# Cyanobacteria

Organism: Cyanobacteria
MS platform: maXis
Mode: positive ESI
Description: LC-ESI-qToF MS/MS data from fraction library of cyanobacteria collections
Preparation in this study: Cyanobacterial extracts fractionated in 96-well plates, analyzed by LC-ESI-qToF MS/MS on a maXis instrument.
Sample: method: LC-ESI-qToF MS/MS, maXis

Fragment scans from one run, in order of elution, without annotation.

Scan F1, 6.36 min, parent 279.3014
277.213	999
123.114	700
175.145	525
245.226	500
135.117	494
243.207	474
163.108	427
147.117	423
171.134	386
263.243	386

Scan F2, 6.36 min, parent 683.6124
361.231	999
345.238	739
348.281	597
362.231	593
385.238	479
190.090	459
345.202	456
359.215	444
363.240	375
347.211	318

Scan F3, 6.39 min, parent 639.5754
361.234	999
362.232	888
297.234	370
161.092	316
331.216	265
343.219	253
619.436	250
335.219	242
341.200	230
357.169	225

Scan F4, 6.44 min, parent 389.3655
387.248	999
387.302	457
386.233	357
318.091	252
168.040	243
211.058	243
323.986	243
333.169	238
370.211	233
197.043	224

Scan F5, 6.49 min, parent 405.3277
403.242	999
213.044	629
299.194	602
251.132	589
239.063	536
387.191	516
195.032	490
195.170	470
236.130	470
389.199	456

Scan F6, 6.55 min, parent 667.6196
239.093	999
335.187	925
353.200	789
257.102	775
359.214	594
357.170	413
191.064	407
371.210	380
336.184	350
334.270	325

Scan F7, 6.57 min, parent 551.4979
353.197	999
548.311	754
378.072	745
235.061	727
239.095	605
276.020	561
235.125	552
287.154	535
436.198	535
93.067	508

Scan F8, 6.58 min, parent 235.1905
213.075	999
122.100	767
192.095	759
195.035	616
195.068	575
195.108	535
162.084	519
199.104	495
109.104	472
159.116	472

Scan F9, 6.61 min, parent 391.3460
373.232	999
191.062	903
389.257	893
331.216	670
213.187	648
165.055	638
335.182	627
141.125	617
233.141	574
361.168	574

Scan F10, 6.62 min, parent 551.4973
239.093	999
297.149	886
353.188	872
217.129	830
341.209	830
258.002	816
187.143	802
359.196	802
117.066	774
150.133	774

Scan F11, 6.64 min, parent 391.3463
389.262	999
353.201	466
357.168	369
373.240	369
287.110	301
121.104	296
123.114	276
139.122	267
345.204	267
307.179	262

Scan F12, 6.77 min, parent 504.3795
207.094	999
381.204	687
185.040	603
155.107	532
156.035	503
211.060	489
317.204	468
244.055	461
335.188	447
444.232	447

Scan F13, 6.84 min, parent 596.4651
311.254	999
351.201	210
312.257	104
266.112	92
352.203	39
216.137	32
265.127	31

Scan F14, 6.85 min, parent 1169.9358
596.307	999
597.311	362
598.312	104
599.315	31

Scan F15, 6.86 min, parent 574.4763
331.199	999
244.131	359
332.203	317
216.136	314
245.130	156
357.215	113
311.250	111
297.227	86
120.084	83
359.213	75

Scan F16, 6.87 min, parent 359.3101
151.035	999
193.081	310
191.066	270
357.195	222
150.067	151
149.134	142
357.238	138
152.039	132
215.136	121
331.150	119

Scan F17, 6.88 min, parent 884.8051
596.308	999
597.310	494
598.316	107
351.202	53

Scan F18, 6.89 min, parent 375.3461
373.228	999
239.163	990
275.219	603
276.190	603
289.152	575
230.878	547
201.048	537
257.175	537
283.152	518
136.991	481

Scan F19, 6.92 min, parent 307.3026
289.273	999
305.244	721
265.143	472
305.159	427
289.145	407
305.201	382
126.868	283
283.157	283
195.145	273
167.141	263

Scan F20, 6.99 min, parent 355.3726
288.916	999
353.298	821
192.032	714
205.043	666
296.169	654
227.005	642
258.114	630
123.075	618
229.136	618
260.094	607

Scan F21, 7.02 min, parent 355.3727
327.219	999
191.066	768
121.102	743
164.799	743
261.147	730
91.054	692
208.948	692
233.054	666
233.142	666
235.143	641

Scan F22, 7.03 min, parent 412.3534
311.252	999
312.258	317
373.220	189
396.722	126
367.237	114
232.085	110
221.055	108
164.084	106
166.120	102
298.021	100

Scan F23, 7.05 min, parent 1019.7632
520.241	999
522.242	349
521.244	313
596.305	210
523.237	172
163.112	95
598.314	72
311.250	62
581.195	62
641.611	61

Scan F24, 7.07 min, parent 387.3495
311.254	999
217.081	488
312.261	178
385.230	174
218.088	137
385.285	135
313.275	93
258.160	92
299.161	92
217.116	71

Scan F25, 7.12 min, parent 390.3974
311.389	999
262.289	611
261.317	376
302.328	304
372.446	258
390.396	236
343.344	172
387.415	170
388.395	168
137.117	160

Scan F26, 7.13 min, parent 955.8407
596.569	999
597.571	445
382.435	103
598.576	94
335.356	33
450.446	31

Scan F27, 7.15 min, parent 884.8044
596.567	999
597.572	278
598.573	203
351.358	64
596.481	50
520.464	45
391.410	39
522.464	38
562.582	35
296.254	34

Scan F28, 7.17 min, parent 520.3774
311.384	999
207.179	620
235.229	601
316.298	509
377.089	509
387.419	500
237.192	490
119.134	472
300.283	463
518.574	463

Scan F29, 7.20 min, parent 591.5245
315.298	999
333.319	289
316.302	241
351.358	102
319.291	65
266.228	54
311.387	53
317.303	53
181.179	50
337.349	42

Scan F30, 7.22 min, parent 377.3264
311.322	999
312.324	164
267.282	159
248.211	122
315.233	115
375.329	107
297.306	95
321.252	90
209.196	89
271.216	85
